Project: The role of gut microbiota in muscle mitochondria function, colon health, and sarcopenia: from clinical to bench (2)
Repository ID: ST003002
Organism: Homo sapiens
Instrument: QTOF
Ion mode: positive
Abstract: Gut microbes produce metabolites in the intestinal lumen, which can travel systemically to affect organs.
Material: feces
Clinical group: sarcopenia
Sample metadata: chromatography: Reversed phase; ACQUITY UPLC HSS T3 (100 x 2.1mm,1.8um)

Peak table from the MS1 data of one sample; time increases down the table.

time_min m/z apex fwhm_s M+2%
4.43 667.331 6.3e2 3 -
4.43 609.326 4.7e2 2 -
4.43 343.163 4.1e2 6 -
4.44 713.371 1.3e3 3 -
4.44 377.145 1.2e3 3 -
4.44 383.205 3.1e2 4 -
4.45 136.076 1.3e3 3 -
4.45 321.178 7.3e2 7 -
4.45 760.458 4.6e2 3 -
4.45 197.117 3.5e2 3 -
4.45 348.144 3.4e2 2 -
4.45 130.159 3.1e2 8 -
4.46 492.367 1.5e3 3 -
4.46 455.264 6.1e2 3 -
4.46 232.093 4.5e2 2 -
4.46 762.937 4.4e2 6 -
4.46 303.170 4.4e2 5 -
4.46 263.126 2.6e2 4 -
4.47 557.831 5.5e2 3 -
4.48 539.315 8.2e2 2 -
4.48 555.353 6.0e2 2 -
4.48 782.472 3.6e2 3 -
4.48 484.256 3.2e2 2 -
4.48 220.127 1.6e3 3 -
4.48 315.086 8.6e2 4 -
4.48 163.093 6.4e2 3 -
4.48 162.087 5.8e2 2 -
4.48 135.098 5.3e2 3 -
4.48 495.280 4.8e2 2 -
4.49 275.109 1.1e3 3 -
4.49 282.139 5.4e2 4 -
4.49 258.129 3.4e2 2 -
4.50 195.141 5.9e2 2 -
4.50 304.121 5.8e2 3 -
4.50 784.948 2.5e2 2 -
4.51 306.264 5.2e2 3 -
4.51 87.044 4.2e2 7 -
4.51 146.060 3.8e2 4 -
4.51 633.323 3.0e2 3 -
4.52 577.366 7.0e2 2 -
